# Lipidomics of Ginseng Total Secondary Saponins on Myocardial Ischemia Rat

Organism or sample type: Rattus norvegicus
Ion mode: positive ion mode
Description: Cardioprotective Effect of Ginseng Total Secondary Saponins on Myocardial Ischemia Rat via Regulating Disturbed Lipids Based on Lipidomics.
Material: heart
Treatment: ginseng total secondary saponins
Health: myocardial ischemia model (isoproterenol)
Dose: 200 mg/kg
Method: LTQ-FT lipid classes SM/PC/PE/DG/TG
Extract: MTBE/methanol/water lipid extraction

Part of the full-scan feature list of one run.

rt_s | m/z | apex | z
435 | 603.292 | 1.3e4 | -
438 | 494.324 | 4.1e4 | 1
440 | 574.314 | 1.5e4 | -
441 | 526.314 | 2.6e4 | -
441 | 509.287 | 1.8e4 | -
441 | 531.269 | 1.2e4 | -
442 | 416.268 | 1.3e4 | -
444 | 520.323 | 3.0e4 | -
445 | 568.340 | 1.5e6 | 1
445 | 542.322 | 2.0e5 | 1
445 | 590.322 | 1.2e5 | 1
447 | 520.340 | 2.6e6 | 1
447 | 1039.673 | 9.7e4 | 1
448 | 544.339 | 3.3e6 | 1
448 | 1063.673 | 2.0e5 | 1
448 | 1087.673 | 1.4e5 | 1
448 | 1045.625 | 1.3e5 | -
448 | 566.322 | 1.2e5 | 1
449 | 548.275 | 5.0e4 | -
450 | 1069.626 | 2.2e5 | 1
451 | 526.293 | 1.1e6 | 1
451 | 1051.578 | 1.9e5 | 1
452 | 478.292 | 9.8e4 | -
454 | 1027.578 | 2.1e5 | 1
454 | 502.293 | 1.5e6 | 1
454 | 979.578 | 1.1e5 | -
455 | 1003.578 | 6.5e5 | 1
455 | 569.343 | 8.2e4 | -
457 | 524.275 | 7.0e4 | -
457 | 502.281 | 5.1e4 | -
458 | 520.340 | 1.2e6 | 1
458 | 526.293 | 8.1e5 | 1
458 | 1021.626 | 8.5e4 | -
458 | 1046.628 | 6.5e4 | -
458 | 566.322 | 2.7e4 | -
459 | 1052.581 | 4.2e4 | -
460 | 548.275 | 5.0e4 | -
463 | 570.355 | 2.9e5 | -
463 | 478.293 | 1.3e5 | -
463 | 502.293 | 1.5e6 | 1
463 | 1003.578 | 4.2e5 | 1
463 | 979.578 | 1.4e5 | -
463 | 524.275 | 8.9e4 | 1
466 | 524.298 | 3.2e4 | -
467 | 1029.594 | 9.2e4 | -
467 | 514.293 | 4.4e4 | -
467 | 496.326 | 2.1e4 | -
468 | 528.308 | 5.3e5 | 1
468 | 550.290 | 4.8e4 | -
468 | 997.624 | 4.5e4 | 1
469 | 496.340 | 1.2e6 | 1
469 | 490.293 | 9.9e4 | 1
469 | 1023.641 | 4.2e4 | -
469 | 473.266 | 3.7e4 | -
469 | 944.597 | 2.9e4 | -
469 | 991.671 | 2.8e4 | -
470 | 518.322 | 5.4e4 | -
470 | 968.599 | 4.7e4 | -
470 | 466.293 | 3.6e4 | -
470 | 986.571 | 1.8e4 | -
471 | 980.619 | 3.5e4 | -
471 | 449.266 | 1.8e4 | -
472 | 546.355 | 8.0e4 | 1
473 | 571.359 | 3.2e4 | -
473 | 969.567 | 1.9e4 | -
473 | 485.287 | 2.4e5 | 1
473 | 502.314 | 1.4e5 | 1
473 | 507.269 | 6.1e4 | -
473 | 938.572 | 5.1e4 | -
473 | 467.277 | 3.0e4 | -
473 | 679.511 | 1.5e4 | -
474 | 454.293 | 2.2e5 | 1
475 | 981.594 | 3.1e4 | -
475 | 1012.589 | 2.4e4 | -
476 | 504.308 | 3.0e4 | -
476 | 701.493 | 1.1e4 | -
477 | 964.589 | 3.0e4 | -
477 | 1038.604 | 2.8e4 | -
478 | 528.329 | 2.8e5 | 1
478 | 511.303 | 2.1e5 | 1
478 | 533.285 | 6.1e4 | -
479 | 496.327 | 2.9e4 | -
479 | 1021.599 | 2.0e4 | -
481 | 1006.636 | 7.3e4 | 1
483 | 496.339 | 2.5e6 | 1
483 | 518.322 | 2.0e5 | 1
483 | 991.671 | 1.4e5 | 1
483 | 1013.654 | 3.4e4 | -
485 | 949.626 | 5.1e4 | 1
485 | 1017.689 | 2.9e4 | -
486 | 981.594 | 3.9e4 | -
486 | 522.368 | 1.2e4 | -
487 | 907.578 | 9.0e4 | 1
487 | 975.640 | 8.3e4 | 1
487 | 522.342 | 3.2e4 | 1
487 | 522.333 | 1.5e4 | -
489 | 522.355 | 1.6e6 | 1
489 | 454.293 | 4.1e5 | 1
489 | 544.337 | 8.0e4 | -
489 | 964.589 | 6.3e4 | -
